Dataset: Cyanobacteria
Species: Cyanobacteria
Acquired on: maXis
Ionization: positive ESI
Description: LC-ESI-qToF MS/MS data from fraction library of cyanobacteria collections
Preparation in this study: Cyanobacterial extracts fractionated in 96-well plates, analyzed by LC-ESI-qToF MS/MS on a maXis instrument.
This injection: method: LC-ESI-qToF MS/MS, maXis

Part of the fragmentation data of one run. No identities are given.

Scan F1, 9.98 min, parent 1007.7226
131.084 (467), 408.859 (540), 519.359 (540), 591.417 (999), 593.429 (669), 608.264 (628), 666.421 (467), 677.481 (532), 752.452 (476), 1005.650 (556)

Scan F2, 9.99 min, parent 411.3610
95.085 (859), 172.042 (999), 175.113 (894), 176.115 (964), 229.066 (859), 319.193 (877), 359.339 (947), 369.337 (929), 378.097 (877), 394.730 (859)

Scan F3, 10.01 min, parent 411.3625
143.093 (523), 160.010 (467), 169.157 (430), 172.996 (542), 209.118 (560), 227.203 (476), 279.235 (430), 343.175 (523), 366.261 (430), 403.241 (999)

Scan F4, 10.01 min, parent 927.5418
196.050 (132), 233.118 (155), 657.415 (170), 790.532 (159), 791.522 (186), 845.586 (159), 924.506 (126), 924.632 (153), 925.501 (999), 925.620 (385)

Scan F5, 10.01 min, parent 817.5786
170.090 (277), 201.089 (277), 535.314 (304), 537.296 (450), 538.303 (282), 655.600 (404), 731.542 (282), 814.510 (436), 815.518 (999), 816.031 (368)

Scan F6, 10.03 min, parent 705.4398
226.949 (222), 252.875 (143), 367.076 (243), 377.074 (193), 409.094 (284), 427.109 (999), 428.107 (162), 560.270 (143), 703.458 (155), 703.502 (284)

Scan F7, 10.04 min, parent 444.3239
135.118 (819), 153.091 (819), 219.892 (839), 236.157 (979), 307.170 (879), 367.084 (819), 402.270 (839), 405.065 (899), 434.388 (999), 442.254 (939)

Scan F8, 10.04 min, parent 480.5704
143.088 (335), 155.087 (322), 355.198 (355), 379.173 (381), 437.336 (605), 439.354 (697), 444.301 (999), 444.801 (921), 448.297 (381), 477.381 (532)

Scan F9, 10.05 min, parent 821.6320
352.211 (200), 519.286 (174), 521.307 (281), 522.318 (148), 580.305 (156), 740.894 (162), 817.537 (999), 818.542 (825), 818.623 (292), 819.546 (819)

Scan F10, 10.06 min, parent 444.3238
109.098 (681), 201.163 (832), 209.135 (954), 247.232 (681), 319.125 (696), 331.201 (711), 381.333 (802), 394.224 (711), 427.347 (939), 428.363 (999)

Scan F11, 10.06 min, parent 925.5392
422.263 (339), 565.958 (292), 580.255 (222), 669.258 (529), 671.270 (314), 672.270 (401), 789.508 (335), 845.572 (252), 922.008 (999), 923.014 (394)

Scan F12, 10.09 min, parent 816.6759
109.067 (519), 337.271 (582), 521.310 (991), 522.310 (858), 535.281 (999), 537.298 (645), 538.306 (850), 592.489 (566), 813.525 (606), 814.485 (543)

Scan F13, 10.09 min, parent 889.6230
329.215 (107), 375.103 (111), 504.292 (104), 519.402 (111), 522.597 (148), 645.485 (104), 653.439 (105), 821.594 (999), 822.595 (341), 824.601 (130)

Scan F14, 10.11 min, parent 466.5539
119.108 (761), 145.068 (840), 157.098 (840), 252.087 (793), 256.298 (761), 270.236 (808), 270.305 (793), 450.170 (919), 463.282 (793), 464.352 (999)

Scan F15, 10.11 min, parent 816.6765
298.278 (380), 323.230 (357), 355.263 (721), 393.291 (721), 413.262 (511), 521.310 (999), 537.296 (409), 705.415 (363), 732.554 (341), 814.521 (386)

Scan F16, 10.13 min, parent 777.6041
245.134 (74), 301.141 (87), 371.312 (72), 393.296 (999), 410.480 (75), 413.263 (403), 414.271 (69), 773.613 (93), 774.437 (100), 775.715 (79)

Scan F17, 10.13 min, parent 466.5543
131.081 (686), 214.254 (686), 221.128 (805), 252.122 (924), 255.108 (701), 255.149 (999), 281.067 (761), 355.262 (761), 449.322 (954), 463.410 (820)

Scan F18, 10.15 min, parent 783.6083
301.140 (37), 393.296 (999), 394.300 (245), 395.302 (41), 413.265 (506), 414.269 (129), 779.573 (37), 780.577 (26)

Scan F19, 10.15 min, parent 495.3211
158.964 (659), 226.948 (999), 238.948 (560), 359.245 (549), 413.261 (626), 414.261 (615), 415.272 (834), 429.326 (549), 492.548 (813), 493.348 (867)

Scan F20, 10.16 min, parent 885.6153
301.142 (29), 361.191 (26), 413.266 (272), 414.269 (104), 494.564 (176), 495.299 (999), 495.567 (101), 496.302 (368), 496.575 (23), 497.307 (42)

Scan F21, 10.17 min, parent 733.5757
181.120 (608), 263.124 (672), 305.157 (583), 393.294 (583), 413.262 (999), 494.557 (500), 729.587 (544), 730.475 (544), 731.495 (564), 731.517 (506)

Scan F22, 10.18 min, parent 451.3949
145.104 (51), 185.017 (43), 233.115 (45), 328.775 (47), 345.868 (58), 413.265 (999), 414.271 (192), 417.379 (43), 449.220 (45), 449.353 (60)

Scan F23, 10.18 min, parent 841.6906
301.143 (123), 302.138 (28), 413.266 (999), 414.270 (260), 415.277 (66), 451.375 (657), 452.378 (189), 453.377 (29), 777.579 (40), 779.573 (29)

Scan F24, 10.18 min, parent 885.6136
413.266 (475), 414.274 (149), 415.262 (111), 452.382 (142), 457.362 (149), 494.563 (999), 495.299 (816), 495.565 (339), 496.299 (258), 611.270 (116)

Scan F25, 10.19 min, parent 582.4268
197.057 (830), 211.143 (847), 283.029 (830), 285.216 (881), 304.133 (932), 317.219 (847), 359.072 (847), 407.111 (999), 580.099 (830), 580.305 (864)

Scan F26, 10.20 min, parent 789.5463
275.202 (240), 495.293 (999), 496.293 (664), 509.270 (773), 511.282 (258), 521.312 (816), 522.309 (279), 535.281 (340), 536.291 (288), 613.484 (344)

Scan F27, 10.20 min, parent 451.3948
119.084 (173), 157.168 (191), 185.074 (195), 196.092 (315), 221.137 (178), 269.161 (249), 322.108 (186), 413.260 (999), 448.357 (173), 449.356 (328)

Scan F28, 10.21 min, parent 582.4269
163.117 (840), 285.229 (825), 319.192 (840), 393.308 (840), 447.160 (888), 454.135 (967), 469.320 (825), 536.573 (904), 571.404 (840), 579.472 (999)

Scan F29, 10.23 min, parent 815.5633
263.136 (469), 337.281 (462), 339.291 (583), 424.491 (431), 521.306 (605), 523.331 (575), 535.285 (999), 591.481 (575), 654.602 (515), 655.597 (447)

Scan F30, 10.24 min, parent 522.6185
106.062 (523), 143.010 (467), 271.157 (485), 283.173 (850), 293.169 (495), 417.732 (458), 457.264 (495), 520.365 (999), 520.498 (570), 520.575 (579)

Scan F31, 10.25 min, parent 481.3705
116.059 (379), 201.174 (333), 226.953 (392), 270.324 (346), 323.109 (320), 372.173 (320), 385.251 (320), 433.300 (555), 435.299 (333), 479.345 (999)

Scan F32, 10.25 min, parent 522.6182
253.138 (521), 270.309 (825), 271.324 (792), 272.280 (586), 320.868 (684), 463.218 (521), 506.511 (532), 519.373 (781), 520.385 (586), 520.588 (999)

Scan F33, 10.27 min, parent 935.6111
347.092 (122), 493.273 (137), 601.215 (122), 655.325 (999), 656.333 (356), 657.338 (316), 683.363 (643), 684.363 (357), 773.514 (478), 933.566 (122)

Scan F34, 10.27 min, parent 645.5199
171.118 (329), 181.123 (274), 277.140 (335), 311.254 (305), 371.087 (280), 538.418 (299), 564.134 (329), 593.709 (280), 642.412 (701), 643.441 (999)

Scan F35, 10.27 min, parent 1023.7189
151.074 (814), 439.247 (999), 440.235 (703), 481.353 (860), 535.366 (712), 607.420 (869), 641.351 (638), 753.332 (619), 1007.557 (648), 1019.652 (721)

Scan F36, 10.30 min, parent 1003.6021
571.370 (96), 607.253 (158), 650.905 (104), 705.256 (91), 868.432 (96), 887.571 (95), 935.564 (999), 936.565 (529), 937.574 (183), 999.538 (109)

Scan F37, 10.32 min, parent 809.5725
185.041 (173), 301.088 (306), 373.109 (225), 385.184 (310), 471.212 (158), 483.223 (148), 495.291 (270), 567.309 (177), 680.405 (144), 807.526 (999)

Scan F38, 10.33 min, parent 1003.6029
185.158 (127), 191.108 (121), 412.400 (141), 607.247 (391), 657.345 (177), 885.567 (139), 935.569 (999), 936.564 (355), 937.570 (170), 999.562 (132)

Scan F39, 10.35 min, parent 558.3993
189.072 (135), 192.094 (130), 206.041 (127), 280.079 (999), 280.173 (132), 281.080 (192), 449.735 (130), 524.316 (135), 553.774 (132), 555.424 (132)

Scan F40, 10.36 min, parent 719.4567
184.070 (189), 263.097 (170), 271.134 (161), 391.115 (291), 408.131 (164), 409.105 (207), 438.125 (204), 441.125 (999), 442.123 (207), 575.502 (182)

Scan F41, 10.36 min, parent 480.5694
315.153 (454), 367.149 (424), 372.173 (356), 413.264 (999), 421.249 (378), 446.294 (477), 465.254 (378), 478.325 (363), 478.340 (605), 478.392 (424)

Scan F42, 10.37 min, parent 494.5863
106.971 (455), 226.950 (605), 265.805 (455), 331.208 (447), 344.308 (500), 413.257 (534), 414.262 (500), 463.800 (613), 492.372 (569), 492.547 (999)

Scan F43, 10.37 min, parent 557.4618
167.067 (254), 257.254 (297), 280.078 (680), 282.099 (502), 390.200 (275), 408.449 (259), 439.926 (275), 554.373 (691), 555.381 (999), 555.845 (259)

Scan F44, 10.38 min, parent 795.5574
198.974 (131), 293.216 (137), 397.145 (221), 495.289 (151), 539.307 (138), 613.482 (176), 665.390 (259), 791.534 (297), 792.521 (243), 793.539 (999)

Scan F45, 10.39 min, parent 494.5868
242.279 (999), 253.106 (666), 270.312 (906), 377.169 (733), 393.292 (613), 456.930 (746), 488.516 (653), 491.362 (799), 492.408 (746), 492.542 (693)

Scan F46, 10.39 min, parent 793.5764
198.973 (423), 337.277 (327), 423.321 (297), 511.284 (331), 539.315 (487), 614.479 (327), 665.387 (331), 789.511 (654), 790.515 (713), 791.522 (999)

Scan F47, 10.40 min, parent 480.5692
209.147 (413), 251.166 (347), 256.292 (339), 339.227 (339), 368.947 (380), 413.262 (999), 439.344 (355), 445.327 (330), 478.354 (487), 478.383 (661)

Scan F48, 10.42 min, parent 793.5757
311.260 (230), 411.045 (216), 495.294 (999), 523.322 (454), 614.477 (191), 665.392 (241), 789.507 (271), 789.894 (199), 790.512 (249), 791.524 (899)

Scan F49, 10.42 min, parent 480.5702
242.295 (337), 253.134 (263), 255.105 (257), 256.303 (502), 264.205 (263), 291.301 (263), 356.121 (319), 413.270 (999), 463.355 (294), 466.375 (294)

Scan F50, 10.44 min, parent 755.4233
237.109 (279), 293.166 (211), 497.150 (538), 498.153 (286), 499.147 (580), 501.164 (177), 673.462 (160), 752.529 (168), 753.392 (999), 753.547 (480)

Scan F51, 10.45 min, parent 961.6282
229.145 (659), 316.178 (692), 503.220 (626), 551.229 (758), 553.249 (735), 579.321 (999), 673.447 (604), 681.344 (669), 803.499 (801), 917.470 (604)

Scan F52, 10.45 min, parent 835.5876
301.095 (652), 497.306 (687), 569.329 (472), 580.327 (465), 589.471 (500), 594.325 (465), 664.397 (902), 817.517 (617), 831.506 (492), 833.544 (999)

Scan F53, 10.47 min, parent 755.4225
193.083 (99), 237.106 (132), 321.168 (182), 497.150 (431), 498.154 (146), 499.146 (637), 500.148 (165), 501.159 (98), 753.388 (999), 753.552 (128)

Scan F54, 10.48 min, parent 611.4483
200.985 (666), 243.178 (666), 257.021 (627), 315.184 (743), 319.222 (691), 330.178 (627), 334.249 (627), 444.139 (858), 541.372 (691), 609.400 (999)

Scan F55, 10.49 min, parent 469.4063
213.105 (105), 243.930 (92), 374.118 (100), 439.651 (93), 455.128 (93), 466.532 (999), 467.335 (237), 467.535 (758), 467.795 (93), 467.829 (95)

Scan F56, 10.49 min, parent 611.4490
149.128 (735), 156.182 (509), 174.161 (548), 272.200 (529), 313.275 (568), 319.219 (862), 330.245 (548), 351.252 (813), 609.347 (539), 609.405 (999)

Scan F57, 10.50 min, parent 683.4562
219.132 (128), 309.086 (343), 327.094 (162), 355.091 (443), 356.089 (205), 405.127 (999), 406.130 (173), 427.128 (149), 679.597 (124), 680.424 (118)

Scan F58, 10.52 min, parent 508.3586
152.924 (524), 168.065 (544), 215.094 (999), 230.036 (682), 232.117 (772), 362.656 (623), 438.283 (564), 505.327 (752), 505.376 (662), 506.570 (702)

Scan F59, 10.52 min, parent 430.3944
107.085 (445), 135.116 (816), 161.097 (707), 163.111 (824), 173.130 (583), 201.137 (430), 213.160 (481), 226.951 (430), 427.287 (663), 427.363 (999)

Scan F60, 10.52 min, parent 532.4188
122.095 (85), 221.137 (79), 226.947 (106), 254.098 (999), 255.099 (96), 319.182 (82), 529.380 (100), 529.421 (138), 529.483 (82), 530.514 (121)

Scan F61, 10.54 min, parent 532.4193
252.078 (104), 254.097 (999), 255.104 (408), 279.152 (104), 294.168 (95), 335.270 (95), 447.771 (99), 495.305 (110), 529.407 (116), 530.378 (164)

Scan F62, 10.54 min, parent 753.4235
321.164 (392), 497.151 (999), 498.148 (279), 499.150 (840), 577.410 (240), 589.482 (240), 749.431 (286), 750.439 (372), 751.477 (338), 751.533 (431)

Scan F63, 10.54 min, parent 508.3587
133.062 (459), 169.047 (612), 215.091 (585), 230.036 (720), 254.730 (486), 255.294 (549), 423.137 (459), 505.338 (693), 505.417 (999), 506.395 (495)

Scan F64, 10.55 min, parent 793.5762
475.323 (117), 495.289 (145), 497.309 (383), 498.306 (183), 523.322 (145), 524.327 (111), 525.327 (121), 537.299 (242), 615.497 (130), 791.526 (999)

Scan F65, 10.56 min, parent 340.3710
146.983 (266), 189.242 (277), 211.198 (217), 252.227 (195), 319.855 (250), 320.371 (309), 321.312 (255), 336.838 (190), 338.339 (999)

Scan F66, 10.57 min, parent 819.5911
163.147 (267), 313.271 (278), 521.309 (257), 523.331 (468), 539.312 (345), 773.536 (278), 785.489 (369), 816.073 (264), 817.541 (999), 817.626 (246)

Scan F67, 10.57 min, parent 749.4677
295.146 (180), 313.276 (227), 321.177 (168), 497.149 (999), 498.164 (215), 591.491 (295), 735.541 (161), 746.846 (286), 747.488 (196), 747.536 (154)

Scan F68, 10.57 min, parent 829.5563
229.097 (588), 337.279 (756), 339.285 (896), 623.285 (598), 705.411 (738), 706.467 (925), 765.547 (681), 817.533 (784), 827.509 (654), 827.551 (999)

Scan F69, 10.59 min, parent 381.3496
183.172 (775), 187.156 (999), 244.129 (861), 247.201 (809), 294.933 (827), 305.178 (758), 367.733 (844), 379.182 (792), 379.307 (879), 379.375 (827)

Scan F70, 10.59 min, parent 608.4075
121.073 (703), 227.194 (999), 283.270 (971), 335.071 (703), 384.923 (774), 440.728 (816), 588.455 (830), 589.141 (745), 589.492 (957), 605.421 (985)

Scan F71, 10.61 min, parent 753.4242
237.110 (177), 295.150 (291), 321.165 (92), 417.224 (118), 497.149 (999), 498.153 (258), 499.147 (768), 500.147 (195), 591.499 (83), 751.529 (89)

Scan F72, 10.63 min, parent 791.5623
317.208 (489), 319.220 (458), 495.289 (999), 496.292 (592), 497.309 (493), 509.274 (438), 523.318 (424), 537.301 (859), 538.308 (335), 789.512 (934)

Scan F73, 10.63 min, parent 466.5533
201.174 (658), 207.099 (645), 247.126 (696), 307.222 (632), 462.956 (645), 463.272 (746), 463.781 (949), 464.292 (999), 464.361 (986), 464.408 (848)

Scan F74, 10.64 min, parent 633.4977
158.959 (615), 226.945 (820), 311.173 (478), 353.261 (504), 377.238 (495), 498.912 (513), 630.474 (726), 631.312 (734), 631.408 (999), 631.570 (589)

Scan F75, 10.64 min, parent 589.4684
137.140 (323), 184.889 (348), 313.274 (656), 315.191 (403), 335.256 (338), 586.375 (999), 586.870 (721), 587.368 (462), 587.401 (432), 587.470 (303)

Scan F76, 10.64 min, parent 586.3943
142.073 (746), 204.160 (538), 224.201 (571), 275.182 (681), 277.175 (626), 390.310 (560), 447.341 (560), 583.400 (900), 583.456 (999), 584.428 (736)

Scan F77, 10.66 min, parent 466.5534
214.251 (378), 259.129 (387), 330.741 (378), 386.893 (432), 389.336 (360), 414.999 (423), 432.908 (378), 463.401 (585), 463.788 (369), 464.420 (999)

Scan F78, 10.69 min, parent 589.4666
218.129 (509), 253.160 (529), 263.133 (539), 313.271 (676), 449.246 (519), 573.497 (999), 581.318 (558), 586.870 (872), 587.406 (970), 587.446 (539)

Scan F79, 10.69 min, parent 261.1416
187.148 (658), 201.166 (463), 224.094 (633), 259.081 (999), 259.119 (536)

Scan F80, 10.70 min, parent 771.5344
277.216 (295), 493.276 (999), 519.296 (650), 589.482 (342), 767.405 (425), 768.412 (358), 768.543 (305), 769.397 (942), 769.523 (447), 769.555 (698)

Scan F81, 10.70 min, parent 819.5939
315.100 (89), 317.208 (83), 403.354 (78), 521.305 (165), 523.318 (194), 524.336 (110), 535.288 (85), 537.299 (102), 816.592 (95), 817.544 (999)

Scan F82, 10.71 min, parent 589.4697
95.085 (142), 137.129 (206), 177.181 (176), 309.240 (181), 395.095 (176), 569.457 (204), 570.468 (168), 586.369 (181), 587.402 (351), 587.464 (999)

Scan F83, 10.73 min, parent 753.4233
193.084 (210), 237.108 (285), 295.153 (350), 309.243 (309), 417.221 (220), 497.150 (999), 498.154 (452), 499.147 (909), 501.157 (247), 735.378 (331)

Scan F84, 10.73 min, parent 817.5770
319.222 (372), 521.304 (538), 522.295 (410), 523.321 (846), 525.342 (403), 537.303 (999), 538.313 (583), 773.515 (397), 814.562 (531), 815.075 (640)

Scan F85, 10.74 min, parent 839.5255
226.950 (82), 457.232 (82), 493.276 (195), 519.290 (90), 707.432 (206), 708.447 (106), 771.499 (999), 772.505 (399), 836.555 (160), 837.556 (106)

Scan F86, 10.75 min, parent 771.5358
309.241 (140), 339.289 (122), 491.263 (154), 493.276 (999), 494.281 (202), 519.294 (560), 520.295 (185), 589.484 (189), 769.489 (148), 769.558 (150)

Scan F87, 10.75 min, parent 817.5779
317.211 (999), 521.310 (583), 523.326 (780), 524.322 (518), 535.291 (649), 537.302 (802), 753.378 (605), 802.595 (715), 814.471 (561), 815.511 (970)

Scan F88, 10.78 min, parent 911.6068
494.563 (634), 629.222 (912), 630.231 (410), 657.347 (721), 771.517 (493), 907.527 (912), 908.529 (999), 909.515 (447), 909.547 (360), 909.641 (584)

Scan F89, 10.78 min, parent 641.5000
139.072 (525), 257.147 (618), 263.162 (536), 276.240 (505), 363.155 (525), 363.256 (999), 371.272 (566), 507.139 (556), 639.412 (978), 639.558 (597)

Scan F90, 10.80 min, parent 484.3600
187.115 (126), 188.044 (92), 206.042 (999), 207.045 (158), 259.119 (95), 441.294 (270), 442.305 (164), 481.354 (104), 481.552 (262), 482.536 (187)

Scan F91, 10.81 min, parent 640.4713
228.022 (999), 263.165 (284), 281.154 (252), 283.258 (366), 301.210 (236), 363.251 (658), 506.318 (374), 632.595 (272), 637.397 (553), 638.381 (573)

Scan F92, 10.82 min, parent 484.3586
115.100 (76), 121.073 (68), 206.040 (999), 226.954 (65), 441.290 (350), 481.262 (90), 481.549 (333), 482.303 (85), 482.516 (92), 482.563 (74)

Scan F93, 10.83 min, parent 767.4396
226.949 (745), 309.169 (575), 500.387 (542), 509.320 (364), 511.160 (948), 512.163 (356), 513.165 (906), 764.559 (390), 764.642 (622), 765.536 (999)

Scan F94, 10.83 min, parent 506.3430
140.972 (630), 256.295 (793), 405.326 (467), 407.339 (619), 438.362 (543), 465.319 (456), 503.401 (727), 503.457 (880), 504.416 (662), 504.447 (999)

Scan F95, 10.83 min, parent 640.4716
228.023 (579), 275.120 (999), 321.151 (476), 359.260 (484), 363.251 (666), 437.284 (452), 512.296 (452), 637.386 (460), 638.421 (832), 638.530 (420)

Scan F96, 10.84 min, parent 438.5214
214.252 (883), 265.257 (906), 321.137 (836), 395.213 (999), 423.433 (929), 435.326 (883), 436.339 (975)

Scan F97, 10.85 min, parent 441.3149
95.083 (108), 111.117 (108), 169.088 (135), 234.128 (103), 234.978 (108), 425.369 (110), 437.784 (129), 438.506 (852), 439.226 (119), 439.506 (999)

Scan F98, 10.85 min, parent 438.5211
119.119 (999), 142.936 (788), 193.144 (807), 230.969 (903), 302.099 (730), 316.844 (884), 378.996 (807), 393.309 (749), 435.273 (807), 436.398 (864)

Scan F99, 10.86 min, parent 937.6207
551.246 (352), 579.265 (525), 601.229 (999), 602.235 (805), 603.216 (311), 609.226 (316), 658.351 (296), 797.541 (311), 933.580 (367), 935.565 (973)

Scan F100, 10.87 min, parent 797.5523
339.292 (176), 494.142 (173), 497.315 (202), 519.294 (999), 520.147 (173), 522.442 (189), 615.508 (221), 793.541 (444), 794.541 (451), 795.561 (403)

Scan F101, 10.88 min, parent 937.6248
211.118 (615), 555.194 (717), 565.242 (589), 584.256 (529), 601.224 (956), 603.224 (674), 655.251 (521), 683.354 (854), 797.518 (555), 935.573 (999)

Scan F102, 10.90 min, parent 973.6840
295.241 (548), 299.100 (743), 346.236 (573), 442.129 (585), 607.239 (999), 702.865 (731), 970.540 (804), 970.615 (743), 970.783 (706), 971.510 (670)

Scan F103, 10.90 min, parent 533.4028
209.023 (129), 254.101 (306), 255.084 (999), 376.683 (124), 395.680 (137), 399.354 (126), 531.392 (207), 531.429 (255), 531.532 (167), 531.651 (137)

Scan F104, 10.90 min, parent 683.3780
225.108 (838), 325.834 (252), 347.179 (342), 427.110 (999), 428.108 (283), 429.103 (772), 430.115 (388), 613.289 (245), 665.341 (265), 680.424 (231)

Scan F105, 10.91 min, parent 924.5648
525.214 (345), 526.207 (363), 527.215 (239), 543.228 (783), 555.182 (354), 587.212 (761), 588.211 (246), 647.228 (251), 922.010 (999), 922.573 (227)

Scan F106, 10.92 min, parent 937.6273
503.246 (240), 601.224 (275), 602.220 (185), 657.346 (999), 658.349 (509), 659.349 (206), 683.355 (509), 684.360 (204), 776.522 (190), 934.568 (305)

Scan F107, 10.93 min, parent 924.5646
525.211 (533), 526.214 (526), 543.220 (746), 544.225 (337), 545.220 (288), 555.181 (415), 587.207 (999), 588.216 (296), 646.230 (411), 922.012 (792)

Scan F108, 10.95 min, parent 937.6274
494.558 (161), 495.292 (158), 579.262 (152), 601.234 (240), 657.344 (999), 658.345 (172), 683.360 (418), 684.364 (231), 775.551 (167), 935.560 (227)

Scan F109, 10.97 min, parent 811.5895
301.088 (416), 373.107 (999), 377.263 (396), 457.201 (424), 497.302 (672), 498.315 (392), 569.328 (540), 583.347 (420), 597.362 (451), 809.554 (739)

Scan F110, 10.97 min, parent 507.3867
149.065 (69), 373.265 (72), 459.313 (65), 461.321 (999), 462.327 (279), 462.507 (55), 463.330 (106), 473.320 (76), 475.335 (127), 505.341 (80)

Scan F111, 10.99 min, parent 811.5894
181.048 (314), 301.092 (511), 373.112 (467), 385.177 (406), 497.308 (999), 569.328 (580), 597.365 (372), 747.501 (286), 808.555 (607), 809.528 (723)

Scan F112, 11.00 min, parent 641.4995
263.162 (568), 264.157 (227), 282.283 (223), 319.165 (208), 361.237 (573), 362.240 (232), 463.296 (246), 540.137 (213), 637.832 (223), 639.410 (999)

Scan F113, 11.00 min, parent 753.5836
497.152 (739), 648.121 (999), 709.369 (390), 710.381 (397), 711.378 (424), 712.365 (445), 749.504 (588), 751.366 (452), 751.407 (404), 751.541 (766)

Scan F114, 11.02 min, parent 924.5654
525.214 (699), 526.216 (371), 543.223 (502), 544.226 (361), 555.186 (336), 587.214 (999), 588.215 (282), 589.213 (371), 646.229 (411), 647.229 (377)

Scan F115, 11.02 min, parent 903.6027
503.237 (353), 537.249 (355), 538.257 (678), 539.258 (463), 565.243 (505), 566.248 (424), 606.240 (257), 607.257 (399), 625.264 (999), 626.264 (630)

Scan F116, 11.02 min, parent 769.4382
493.264 (93), 497.151 (118), 499.149 (89), 511.165 (277), 512.164 (202), 513.164 (284), 514.169 (95), 707.371 (98), 725.387 (108), 767.402 (999)

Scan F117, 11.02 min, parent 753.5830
131.086 (999), 157.101 (740), 240.014 (740), 263.142 (703), 294.274 (715), 447.341 (740), 501.174 (777), 711.383 (814), 749.520 (937), 751.553 (765)

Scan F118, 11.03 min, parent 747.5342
469.126 (325), 471.134 (285), 709.373 (330), 725.387 (290), 726.384 (359), 727.372 (590), 743.393 (999), 744.390 (482), 745.414 (541), 745.571 (349)
